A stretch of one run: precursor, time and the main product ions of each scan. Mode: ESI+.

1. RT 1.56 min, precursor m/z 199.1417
strong (>30%): 100.0755
medium (5-30%): 159.9538 144.9247 139.9520 131.9697 118.9178 107.0528 106.0638 101.0832 95.0831

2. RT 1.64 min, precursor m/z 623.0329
strong (>30%): 623.0341 558.0176 540.0013 129.0559
medium (5-30%): 477.9770 444.7707 415.9608 336.9459 320.9348 306.0015

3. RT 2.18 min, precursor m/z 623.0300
strong (>30%): 623.0301
medium (5-30%): 540.0105 538.1368 534.0677 477.9748 476.8281 393.9666 372.9353 305.8975 122.0557

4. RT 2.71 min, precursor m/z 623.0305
strong (>30%): 623.0282 539.9995 382.1628 341.1812 307.0700 192.0815
medium (5-30%): 489.2534 474.1830 190.9865 109.9913

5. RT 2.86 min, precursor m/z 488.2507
strong (>30%): 187.1058 143.1172
medium (5-30%): 458.5020 350.8482 313.1586 312.8350 299.1586 281.8727 171.1090 116.0694

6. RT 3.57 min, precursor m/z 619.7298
strong (>30%): 497.9149 440.2003 429.2000 407.2318 388.8769 353.6873 231.0959 187.0752 168.0696 121.0824

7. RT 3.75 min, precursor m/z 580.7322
strong (>30%): 455.1758 391.1500 363.1440 360.1057 340.1443 216.0948 148.0574
medium (5-30%): 346.1176 241.0759 149.0654

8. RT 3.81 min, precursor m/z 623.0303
strong (>30%): 623.0281 532.1807 450.9089 448.9523 336.1984 285.1627 213.0924 158.1036 148.0937 134.0906

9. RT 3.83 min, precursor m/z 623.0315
strong (>30%): 623.0367
medium (5-30%): 573.2996 541.0002 417.1162 286.1071 228.1439 177.0471 171.0804 145.0494 115.0393

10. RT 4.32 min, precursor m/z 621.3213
strong (>30%): 540.0336 478.2614 401.0452 394.1533 389.3553 286.1338 191.1900 143.1164 129.1080 129.0515

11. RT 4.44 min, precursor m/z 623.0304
strong (>30%): 623.0303 540.0054 523.6583 483.0040 474.9203 429.2294 403.6577 320.1808 265.2306 115.0522

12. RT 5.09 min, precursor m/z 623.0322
strong (>30%): 623.0303 594.8660 584.8716 438.1923 297.1536 284.2002 280.9486 265.0750 251.1099 217.1103

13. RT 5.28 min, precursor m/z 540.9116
strong (>30%): 540.9172 538.9137 381.0280 379.0301 354.9449 352.9458 210.0639
medium (5-30%): 355.9413 353.9490 152.9984

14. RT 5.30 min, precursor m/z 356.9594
strong (>30%): 168.9929 105.0333
medium (5-30%): 196.0802 195.0792 187.0701 170.9915 169.9960 162.1310 157.0656 120.0198

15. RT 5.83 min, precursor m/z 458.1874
strong (>30%): 337.2032 319.1920
medium (5-30%): 355.2150 339.2129 338.2074 321.2295 320.1962 284.1739 243.1445 184.0725

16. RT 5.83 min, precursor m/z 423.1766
strong (>30%): 142.9373
medium (5-30%): 374.0155 337.6552 331.2203 304.2314 251.1387 233.9034 187.1030 160.9496 144.9342

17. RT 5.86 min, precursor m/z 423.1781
strong (>30%): 142.9371
medium (5-30%): 341.1969 306.1067 295.1903 273.1533 264.2634 189.1261 169.1257 149.0269 118.0806

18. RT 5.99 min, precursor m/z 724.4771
strong (>30%): 438.1966 437.1915
medium (5-30%): 667.5015 597.0212 439.1961 402.9030 293.2055 227.1571 198.1323 115.0329

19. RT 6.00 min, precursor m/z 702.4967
strong (>30%): 288.2852 184.0702
medium (5-30%): 557.2064 471.0635 437.1950 409.1944 375.2502 326.2637 289.2956 286.3291

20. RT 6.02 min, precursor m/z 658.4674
strong (>30%): 244.2604
medium (5-30%): 455.4340 446.3875 438.1889 403.1030 365.1489 352.4105 320.2878 245.2652 119.0829

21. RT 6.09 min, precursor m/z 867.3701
strong (>30%): 453.1648
medium (5-30%): 455.1703 454.1686 437.1938
weak (<5%): 456.1659 454.2877

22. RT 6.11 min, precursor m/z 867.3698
strong (>30%): 454.1687 453.1656
medium (5-30%): 456.1698 455.1642

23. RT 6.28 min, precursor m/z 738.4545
strong (>30%): 438.1958 437.1922 184.0713
medium (5-30%): 439.1953 355.2780 327.3236 325.2229 324.2487 185.0750 155.1084

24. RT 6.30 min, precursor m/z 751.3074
strong (>30%): 437.1921 337.1020
medium (5-30%): 439.1997 438.1936 339.1057 338.1001 184.0693
weak (<5%): 340.2932 337.2272 241.2041

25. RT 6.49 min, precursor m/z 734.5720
strong (>30%): 184.0710
medium (5-30%): 561.4095 438.1944 437.1973 365.1523 324.1879 264.2633 253.1113 129.1013 104.1122

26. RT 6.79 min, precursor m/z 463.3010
strong (>30%): 463.3024
medium (5-30%): 401.2281 365.1378 268.2659 261.1571 208.0499 206.0789 184.0747 124.9962 124.0224

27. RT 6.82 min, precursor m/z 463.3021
strong (>30%): 463.3042
medium (5-30%): 377.1976 321.2382 317.1466 310.3083 286.1718 251.1259 201.1322 184.0751 101.0574

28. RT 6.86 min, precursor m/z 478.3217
strong (>30%): 478.3195 341.3020 339.2907
medium (5-30%): 387.1699 253.1651 245.1135 242.2822 184.0103 142.0199 124.9987

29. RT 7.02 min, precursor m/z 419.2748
strong (>30%): 419.2752
medium (5-30%): 416.3575 339.2202 321.2299 200.1044 184.0696 156.0558 149.1118 117.0222 95.0891

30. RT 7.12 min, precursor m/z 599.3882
strong (>30%): 321.2389 301.1371
medium (5-30%): 596.3808 323.2583 322.2410 320.1688 319.2245 302.1393 283.2568 184.0713

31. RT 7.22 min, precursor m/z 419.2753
strong (>30%): 419.2759
medium (5-30%): 333.1656 321.2081 293.1358 264.2670 228.9738 200.0984 184.0696 155.0659 129.0888

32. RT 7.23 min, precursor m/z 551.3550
strong (>30%): 551.3544
medium (5-30%): 323.2522 320.2484 258.2778 251.1333 184.0718 123.1211 117.0674
weak (<5%): 270.3149 118.0870

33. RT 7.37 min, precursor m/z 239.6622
strong (>30%): 218.1313
medium (5-30%): 219.1313 204.1168 203.2126 203.1091 181.0835 165.1024 154.1107 136.9325 130.0608

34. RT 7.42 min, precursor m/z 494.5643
strong (>30%): 494.5642 355.3143
medium (5-30%): 478.8223 377.3360 320.3440 286.3120 250.1860 184.0721 166.1149 150.0525

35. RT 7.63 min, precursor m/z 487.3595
strong (>30%): 487.3564
medium (5-30%): 428.6564 333.2415 255.2790 244.1618 204.9789 204.1344 188.0773 166.1294 103.1240

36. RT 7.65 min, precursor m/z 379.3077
strong (>30%): 379.3101
medium (5-30%): 359.3403 264.2668 184.0662 182.0922 154.0479 149.1033 133.0818 114.0498 109.1133

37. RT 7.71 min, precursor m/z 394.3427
strong (>30%): 264.2619 195.1232 184.0725
medium (5-30%): 357.1501 263.1234 253.1552 239.2384 185.0694 165.1239 107.0961

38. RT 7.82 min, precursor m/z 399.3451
strong (>30%): 379.2617 339.2200 337.2017 319.1871 296.3453 264.2667 184.0697
medium (5-30%): 351.2501 175.1134 153.1562

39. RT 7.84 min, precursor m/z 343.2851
strong (>30%): 286.3065 282.2756
medium (5-30%): 307.2550 301.1432 297.0714 294.2776 283.2795 264.2625 184.0723 149.1286

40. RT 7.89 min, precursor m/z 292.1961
strong (>30%): 161.0580 133.0637
medium (5-30%): 162.0610 134.0654 118.0400
weak (<5%): 179.0660 137.0592 119.0829

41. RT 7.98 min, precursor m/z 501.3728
strong (>30%): 501.3717
medium (5-30%): 499.4038 457.3399 441.3229 371.2052 331.2774 241.1826 232.0457 227.2557 219.1390

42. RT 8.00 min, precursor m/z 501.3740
strong (>30%): 501.3743
medium (5-30%): 464.2533 419.2339 352.2605 337.7239 161.0569 127.1077 118.0868 111.0447 104.1095

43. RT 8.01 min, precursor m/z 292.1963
strong (>30%): 161.0577 133.0633
medium (5-30%): 179.0667 162.0611 134.0662 118.0407
weak (<5%): 105.0691

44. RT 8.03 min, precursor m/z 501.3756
strong (>30%): 501.3738
medium (5-30%): 343.1864 272.2899 270.1193 254.2483 173.0756 147.1159 129.0901 123.0815 111.1204

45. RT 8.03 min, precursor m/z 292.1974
strong (>30%): 161.0576 133.0638
medium (5-30%): 179.0667 162.0604 134.0665 118.0405 103.0553
weak (<5%): 105.0684

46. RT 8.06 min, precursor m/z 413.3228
strong (>30%): 413.3199
medium (5-30%): 387.2214 367.2529 322.2121 315.2134 288.2031 235.0206 208.0219 184.0721 165.1116

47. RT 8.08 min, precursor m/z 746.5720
strong (>30%): 184.0717
medium (5-30%): 605.5477 604.5342 603.5374 415.2308 267.2604 185.0742 124.9991
weak (<5%): 606.5475 413.2697

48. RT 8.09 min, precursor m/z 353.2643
strong (>30%): 338.3363 296.2922 264.2639 184.0713
medium (5-30%): 222.1214 211.1497 156.0879 125.1008 124.9994 95.0870

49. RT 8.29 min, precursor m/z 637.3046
strong (>30%): 637.3051 581.2399
medium (5-30%): 583.2700 582.2441 525.1761 469.1115 393.0848 337.2713 314.2183 264.2646

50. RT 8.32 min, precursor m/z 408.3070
strong (>30%): 264.2648 250.1762 184.0709
medium (5-30%): 266.1665 265.2707 221.1752 195.0906 192.1344 178.1172 124.9987

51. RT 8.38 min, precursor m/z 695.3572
strong (>30%): 659.2869 638.3039 637.3039 582.2435 581.2415 184.0728
medium (5-30%): 692.4974 552.5208 551.5120 525.1644

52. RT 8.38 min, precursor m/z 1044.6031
strong (>30%): 408.3064 250.1738 221.1724
medium (5-30%): 409.3088 406.2891 362.2989 266.1702 251.1803 249.1690 220.1631

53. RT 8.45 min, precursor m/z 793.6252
strong (>30%): 250.1749 221.1716 184.0706
medium (5-30%): 408.3015 362.2977 266.1720 251.1793 222.1768 186.0748 185.0715

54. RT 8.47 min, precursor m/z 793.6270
strong (>30%): 250.1742 221.1716 184.0709
medium (5-30%): 789.6202 606.5551 605.5433 266.1700 251.1835 222.1785 185.0752

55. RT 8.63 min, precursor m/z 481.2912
strong (>30%): 481.2854 478.4057 464.5146 282.3100 258.2780 255.2798 254.2827 201.0504 199.0469 199.0205

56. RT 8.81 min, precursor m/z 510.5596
strong (>30%): 510.5593
medium (5-30%): 508.5763 508.5421 480.4583 479.4557 286.3082 282.3113 258.2759 254.2818 228.1918

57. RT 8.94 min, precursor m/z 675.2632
strong (>30%): 675.2648 407.1381
medium (5-30%): 673.4994 535.4627 325.2747 321.2276 311.2606 286.3069 264.2667 184.0715

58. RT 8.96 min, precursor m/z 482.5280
strong (>30%): 482.5273
medium (5-30%): 480.5522 464.5188 286.3050 258.2743 255.2908 254.2794 240.2667 226.2526 95.0891

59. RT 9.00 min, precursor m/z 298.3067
strong (>30%): 298.3062
medium (5-30%): 256.2571 226.1394 197.1206 150.1354 132.1023 116.1035 111.0783 102.0915 100.0785

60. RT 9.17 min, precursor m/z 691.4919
strong (>30%): 184.0686
medium (5-30%): 691.4955 688.6262 494.5692 419.3358 273.0871 271.1490 164.9146 148.1180 141.1281

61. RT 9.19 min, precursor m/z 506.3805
strong (>30%): 506.3792 254.2454
medium (5-30%): 461.3839 459.3407 409.3568 255.2472 253.1411 250.3010 238.1452 120.9710

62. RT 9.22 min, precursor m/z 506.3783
strong (>30%): 506.3815 492.5503 255.2482 254.2453 149.0177
medium (5-30%): 447.3750 329.2403 270.3105 254.2801 111.1140

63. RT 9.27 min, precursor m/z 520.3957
strong (>30%): 520.3948 254.2456
medium (5-30%): 505.4756 494.4879 493.4704 418.2588 268.2582 255.2482 154.1176 149.0222

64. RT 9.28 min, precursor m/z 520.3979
strong (>30%): 520.3976 254.2446
medium (5-30%): 493.4709 474.3624 417.2646 368.2061 267.1499 255.3052 255.2490 228.1897

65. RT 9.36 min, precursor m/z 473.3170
strong (>30%): 362.1964 361.1900 305.1277
medium (5-30%): 471.3414 363.1891 344.1887 306.1293 302.1473 166.0827 120.0807

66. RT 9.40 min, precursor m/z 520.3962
strong (>30%): 520.3939 254.2455
medium (5-30%): 477.3707 256.2541 255.2468
weak (<5%): 478.3615

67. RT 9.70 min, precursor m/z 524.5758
strong (>30%): 524.5764 522.5952 521.5811
medium (5-30%): 506.5586 478.5335 282.3116 272.2873 268.3025 267.1547 109.0991

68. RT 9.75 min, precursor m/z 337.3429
strong (>30%): 297.2254 296.1468 268.2693 228.0776 219.1302 152.1050 130.1559 125.1341 109.1009 107.0866

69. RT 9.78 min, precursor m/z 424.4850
strong (>30%): 424.4865
medium (5-30%): 362.4222 283.1322 228.2664 214.2461 196.1978 184.0696 149.1336 121.1044 87.9308

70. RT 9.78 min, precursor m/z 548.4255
strong (>30%): 548.4313 508.5472 282.2760
medium (5-30%): 545.4087 532.5441 509.5432 343.2265 283.2765 254.2828 195.0995

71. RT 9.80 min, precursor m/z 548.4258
strong (>30%): 548.4249 508.5484 283.2817 282.2750
medium (5-30%): 509.5587 406.3577 401.3559 254.2406 196.1253 135.1124

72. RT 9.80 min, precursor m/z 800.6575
strong (>30%): 184.0709
medium (5-30%): 798.5385 661.6068 621.4796 620.5957 603.5811 602.5812 264.2678 219.1662 185.0765

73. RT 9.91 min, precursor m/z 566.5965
strong (>30%): 564.4677 426.3961 425.3967 286.3056 284.2909 282.3107
medium (5-30%): 307.3076 268.2957 255.2857 240.2606

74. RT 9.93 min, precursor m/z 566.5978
strong (>30%): 563.5529 426.4015 425.3961
medium (5-30%): 564.4070 550.5518 520.5740 506.4873 287.3273 282.3152 226.2504

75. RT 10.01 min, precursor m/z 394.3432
strong (>30%): 394.3434
medium (5-30%): 392.2827 320.2917 279.1483 214.1004 209.0891 184.0708 167.0838 137.0951 119.1107

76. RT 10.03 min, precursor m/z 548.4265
strong (>30%): 548.4247 282.2771
medium (5-30%): 546.4384 545.5598 510.5593 508.5430 363.1682 284.2546 283.2801 134.0676

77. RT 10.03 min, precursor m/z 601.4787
strong (>30%): 601.4772 321.2365
medium (5-30%): 599.6246 599.4363 598.6315 445.4713 322.2394 286.3078 156.1028 97.0752

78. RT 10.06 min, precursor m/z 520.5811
strong (>30%): 520.5807
medium (5-30%): 518.5497 518.4868 501.5004 284.2550 270.3103 254.2800 253.1179 187.1166 111.1149

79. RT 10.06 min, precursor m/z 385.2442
strong (>30%): 344.2165 317.2080 315.2088 259.1487 231.1104 219.0991
medium (5-30%): 342.2180 316.2111 261.1424 247.1300

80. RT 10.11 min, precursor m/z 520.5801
strong (>30%): 520.5764
medium (5-30%): 518.5329 473.3845 465.5216 284.2870 264.2681 242.2841 221.2392 203.1074 163.1424

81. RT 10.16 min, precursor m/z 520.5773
strong (>30%): 520.5797
medium (5-30%): 518.4511 468.5164 434.4299 282.3081 279.2726 270.3134 182.1862 139.1090 124.0853

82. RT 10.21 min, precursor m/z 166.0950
strong (>30%): 124.0855
medium (5-30%): 135.0820 126.0673 125.0899 123.0841 121.0777 109.0736 107.0556 95.0616 95.0422

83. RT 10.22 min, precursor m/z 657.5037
strong (>30%): 657.5016
medium (5-30%): 543.4146 321.2386 250.2436 234.2216 233.2217 209.1894 190.1326 150.0943 147.0539

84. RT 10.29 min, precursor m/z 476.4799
strong (>30%): 476.4785
medium (5-30%): 473.4520 435.4165 321.1628 307.1502 237.1091 184.9740 167.1122 154.1171 107.0826

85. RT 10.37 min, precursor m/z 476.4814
strong (>30%): 476.4805
medium (5-30%): 474.3977 461.4778 437.3090 430.4409 419.2604 296.3387 189.1669 184.0695 134.0194

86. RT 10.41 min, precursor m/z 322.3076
strong (>30%): 322.3076
medium (5-30%): 298.3719 295.3098 223.1036 214.1098 152.1077 147.0387 121.1023 110.0959 110.0625

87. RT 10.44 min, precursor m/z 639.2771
strong (>30%): 509.5490 508.5421 335.1712 280.1156 279.1118 271.2041 215.1412 205.0360 132.1010
medium (5-30%): 197.1281

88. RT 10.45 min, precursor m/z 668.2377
strong (>30%): 666.6016 665.4974 619.5452 385.2440 282.2823 279.1657 253.1494 227.1332 160.0773 155.1062

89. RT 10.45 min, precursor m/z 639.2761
strong (>30%): 639.2767 509.5445 508.5447 395.0520 335.1713 279.1126 271.2057 223.0503
medium (5-30%): 294.2332 147.1140

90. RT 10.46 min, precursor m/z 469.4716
strong (>30%): 466.5339 244.2612
medium (5-30%): 467.5362 423.3722 366.8221 300.3220 254.2809 245.2612 135.1125 109.1052

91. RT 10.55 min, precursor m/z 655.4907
strong (>30%): 655.4934 264.2641
medium (5-30%): 653.6161 653.5042 616.5870 286.3049 282.2749 265.2683 252.2632 151.0941

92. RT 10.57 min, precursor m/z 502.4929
strong (>30%): 502.4968 500.5150 495.9015 457.3940
medium (5-30%): 500.4551 499.4984 459.3420 359.3543 189.1608 137.0926

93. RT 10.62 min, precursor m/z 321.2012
strong (>30%): 319.1614 292.1317 292.0943 290.0186 252.0347 252.0000 232.0347 203.1027 170.0710 151.1510

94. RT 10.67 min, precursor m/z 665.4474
strong (>30%): 663.6221 663.4728 662.6320 662.4610 551.3336 538.6024 530.4185 364.3192 264.2631 187.1365

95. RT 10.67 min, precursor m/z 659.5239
strong (>30%): 659.5245
medium (5-30%): 657.5190 375.2486 317.3077 308.2614 271.1180 252.2690 198.0916 148.0875 123.0931

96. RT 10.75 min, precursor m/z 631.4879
strong (>30%): 631.4893 319.2224
medium (5-30%): 629.6335 629.5347 629.3713 564.8491 411.3469 337.2742 264.2660 152.0783

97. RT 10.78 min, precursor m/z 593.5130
strong (>30%): 591.5670 591.4635 480.5094 282.2775 265.2707 264.2649
medium (5-30%): 591.4979 310.3127 270.2757 179.1416

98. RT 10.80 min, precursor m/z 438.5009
strong (>30%): 438.5016
medium (5-30%): 399.3394 377.1858 335.2553 293.1679 254.2860 239.0879 151.1529 123.1188 95.0949

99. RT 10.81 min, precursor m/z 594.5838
strong (>30%): 480.5111 264.2654
medium (5-30%): 591.4971 531.4890 492.5465 481.5198 282.2775 266.2740 264.2342 252.2662

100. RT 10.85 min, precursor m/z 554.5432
strong (>30%): 554.5480 551.6284 311.2913 283.3145 282.3126 270.2756 264.2630 254.2808
medium (5-30%): 282.2744 265.2670

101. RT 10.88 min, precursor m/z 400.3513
strong (>30%): 400.3564
medium (5-30%): 211.1034 161.1275 161.0291 148.0381 134.9737 132.1020 123.1098 118.0846 109.1000

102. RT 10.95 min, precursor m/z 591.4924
strong (>30%): 264.2658
medium (5-30%): 591.4979 589.4746 589.4373 531.4796 292.2960 283.2790 282.2744 265.2692 252.2643

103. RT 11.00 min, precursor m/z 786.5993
strong (>30%): 184.0703
medium (5-30%): 185.0746 146.9796
weak (<5%): 786.6020 784.7144 784.5819 783.6987 783.5660 782.5634 184.0101

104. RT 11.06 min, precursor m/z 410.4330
strong (>30%): 410.4335 408.4141 158.1514 156.1402
medium (5-30%): 408.3597 337.2051 312.3248 280.2972 268.2985 245.1100

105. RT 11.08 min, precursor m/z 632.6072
strong (>30%): 632.6123
medium (5-30%): 630.6088 521.2160 512.4392 377.2603 351.3086 337.1715 335.0576 265.0935 264.2668

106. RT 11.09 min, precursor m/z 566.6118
strong (>30%): 548.5873 520.5779 310.3051 300.2877 284.2896 282.3110 282.2720
medium (5-30%): 564.6028 511.5689 464.5190

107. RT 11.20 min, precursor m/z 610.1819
strong (>30%): 357.0673 356.0704 355.0683 239.0916
medium (5-30%): 373.0778 299.0611 285.0058 281.0476 266.9973 221.0832

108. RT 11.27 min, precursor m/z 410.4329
strong (>30%): 410.4319 158.1516
medium (5-30%): 401.4037 339.3333 324.3273 322.1613 279.1288 268.3043 140.1450 95.0890

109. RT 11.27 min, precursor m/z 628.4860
strong (>30%): 561.5043 560.4986
medium (5-30%): 626.6543 562.5099 560.5864 464.5189 334.3457 212.1359 125.1275 124.0843

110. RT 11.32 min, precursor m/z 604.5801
strong (>30%): 604.5800 560.4961
medium (5-30%): 602.5918 602.5560 601.6036 601.4845 284.2992 282.3124 167.1612 131.0762

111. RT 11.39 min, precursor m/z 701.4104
strong (>30%): 701.4144 184.0713
medium (5-30%): 699.6617 690.3090 664.4605 340.2871 285.2375 279.1030 185.0732 183.9944

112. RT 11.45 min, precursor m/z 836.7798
strong (>30%): 836.7799 178.1263 176.1402 176.1071 175.1186 173.1295 173.1019 172.0975
medium (5-30%): 174.1242 174.1041

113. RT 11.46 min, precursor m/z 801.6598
strong (>30%): 139.1177 138.1212 137.1265
medium (5-30%): 685.5435 184.0980 143.0990 141.1214 140.1009 136.1052 135.1089

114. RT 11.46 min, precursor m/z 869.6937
strong (>30%): 209.1345 207.1519
medium (5-30%): 210.1350 208.1358 206.1688 205.1352 203.1535 165.1354 150.0867 149.0937

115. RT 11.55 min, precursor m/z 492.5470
strong (>30%): 492.5477
medium (5-30%): 490.5010 360.3354 268.3029 266.2476 256.2675 254.2800 254.2443 136.0729 121.0998

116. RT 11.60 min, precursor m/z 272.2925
strong (>30%): 230.1373 148.0831
medium (5-30%): 231.1405 216.1261 175.1034 173.0863 158.0892 135.1128 132.0550 125.1101

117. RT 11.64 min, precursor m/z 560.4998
strong (>30%): 560.4999 558.5574
medium (5-30%): 557.5255 533.5902 512.1262 350.2451 284.2958 268.2891 264.2697 245.1228

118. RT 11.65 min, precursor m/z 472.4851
strong (>30%): 472.4848 470.3759
medium (5-30%): 470.5497 469.5432 405.3328 358.3408 299.1997 298.3053 219.0980 132.1001

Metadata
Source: Homo sapiens
Instrument: maXis
Run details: treatment: culture in medium at set pH; dose: pH 7.5; clinical group: cystic fibrosis; material: cystic fibrosis sputum
Title: WinCF pH Experiment Dec 2015
Keywords: Cystic Fibrosis
